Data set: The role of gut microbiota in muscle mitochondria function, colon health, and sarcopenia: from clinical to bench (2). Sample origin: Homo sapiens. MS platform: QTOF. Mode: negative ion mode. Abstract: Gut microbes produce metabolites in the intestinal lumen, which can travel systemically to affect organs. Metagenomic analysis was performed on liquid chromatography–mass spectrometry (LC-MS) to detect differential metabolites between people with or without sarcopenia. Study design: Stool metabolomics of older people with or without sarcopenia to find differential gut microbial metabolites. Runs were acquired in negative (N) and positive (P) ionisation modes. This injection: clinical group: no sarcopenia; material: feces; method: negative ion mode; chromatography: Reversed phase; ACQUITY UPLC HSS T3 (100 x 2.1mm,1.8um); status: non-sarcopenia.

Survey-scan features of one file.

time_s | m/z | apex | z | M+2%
51 | 226.081 | 6.9e2 | - | -
51 | 167.021 | 6.7e2 | - | -
51 | 399.113 | 6.3e2 | - | -
51 | 435.126 | 6.3e2 | - | -
51 | 110.037 | 6.3e2 | - | -
51 | 204.051 | 6.2e2 | - | -
51 | 103.040 | 6.2e2 | - | -
51 | 250.093 | 6.0e2 | - | -
51 | 288.118 | 5.9e2 | - | -
51 | 234.063 | 5.9e2 | - | -
51 | 497.124 | 5.8e2 | - | -
51 | 181.017 | 5.7e2 | - | -
51 | 454.121 | 5.6e2 | - | -
51 | 583.125 | 5.5e2 | - | -
51 | 305.135 | 5.5e2 | - | -
51 | 350.109 | 5.4e2 | - | -
51 | 232.083 | 5.4e2 | - | -
51 | 242.069 | 5.3e2 | - | -
51 | 99.009 | 5.1e2 | - | -
51 | 645.187 | 4.8e2 | - | -
51 | 485.149 | 4.6e2 | - | -
51 | 276.073 | 4.5e2 | - | -
51 | 320.099 | 4.2e2 | - | -
51 | 267.073 | 4.0e2 | - | -
51 | 288.073 | 3.9e2 | - | -
51 | 229.118 | 3.9e2 | - | -
51 | 235.046 | 3.9e2 | - | -
51 | 153.023 | 3.8e2 | - | -
51 | 309.082 | 3.6e2 | - | -
51 | 281.087 | 3.6e2 | - | -
51 | 273.108 | 3.5e2 | - | -
51 | 355.088 | 3.4e2 | - | -
51 | 127.040 | 3.4e2 | - | -
51 | 279.071 | 3.2e2 | - | -
51 | 223.081 | 2.9e2 | - | -
51 | 210.992 | 1.4e3 | - | -
51 | 228.097 | 1.4e3 | - | -
51 | 215.057 | 1.3e3 | - | -
51 | 159.030 | 1.2e3 | - | -
51 | 216.052 | 1.2e3 | - | -
51 | 272.078 | 1.1e3 | - | -
51 | 129.020 | 1.1e3 | - | -
51 | 317.098 | 1.1e3 | - | -
51 | 204.087 | 9.7e2 | - | -
51 | 265.056 | 9.6e2 | - | -
51 | 257.114 | 8.8e2 | - | -
51 | 167.002 | 8.5e2 | - | -
51 | 185.046 | 7.3e2 | - | -
51 | 257.067 | 7.2e2 | - | -
51 | 245.075 | 6.0e2 | - | -
51 | 261.062 | 5.9e2 | - | -
51 | 170.997 | 5.8e2 | - | -
51 | 97.030 | 5.7e2 | - | -
51 | 289.096 | 5.6e2 | - | -
51 | 173.058 | 5.4e2 | - | -
51 | 293.086 | 5.0e2 | - | -
51 | 235.081 | 4.5e2 | - | -
51 | 125.037 | 4.4e2 | - | -
51 | 277.055 | 4.4e2 | - | -
51 | 259.129 | 4.3e2 | - | -
51 | 126.056 | 4.3e2 | - | -
51 | 187.025 | 4.3e2 | - | -
51 | 399.149 | 4.1e2 | - | -
51 | 182.997 | 3.9e2 | - | -
51 | 341.066 | 3.9e2 | - | -
51 | 302.136 | 3.8e2 | - | -
51 | 280.048 | 3.7e2 | - | -
51 | 271.084 | 3.7e2 | - | -
51 | 155.035 | 3.6e2 | - | -
51 | 244.129 | 3.2e2 | - | -
51 | 384.934 | 2.8e2 | - | -
52 | 170.045 | 9.5e2 | - | -
52 | 292.102 | 8.9e2 | - | -
52 | 287.078 | 8.0e2 | - | -
52 | 100.077 | 6.8e2 | - | -
52 | 321.081 | 5.4e2 | - | -
52 | 368.083 | 4.4e2 | - | -
52 | 139.041 | 4.0e2 | - | -
52 | 98.026 | 3.3e2 | - | -
52 | 386.093 | 8.9e2 | - | -
52 | 283.078 | 5.9e2 | - | -
53 | 178.958 | 5.4e2 | - | -
53 | 194.937 | 5.3e2 | - | -
53 | 236.948 | 4.2e2 | - | -
54 | 180.067 | 7.9e2 | - | -
54 | 219.978 | 5.9e2 | - | -
54 | 148.043 | 5.5e2 | - | -
54 | 211.969 | 4.3e2 | - | -
54 | 955.968 | 3.1e2 | - | -
55 | 186.077 | 9.3e2 | - | -
55 | 245.012 | 1.4e3 | - | -
55 | 238.003 | 4.2e2 | - | -
55 | 983.989 | 2.2e2 | - | -
56 | 186.040 | 1.2e3 | - | -
56 | 184.063 | 9.7e2 | - | -
56 | 154.052 | 2.6e2 | - | -
56 | 78.035 | 6.4e2 | - | -
56 | 288.073 | 5.4e2 | - | -
56 | 194.013 | 3.1e2 | - | -
57 | 179.002 | 7.2e2 | - | -
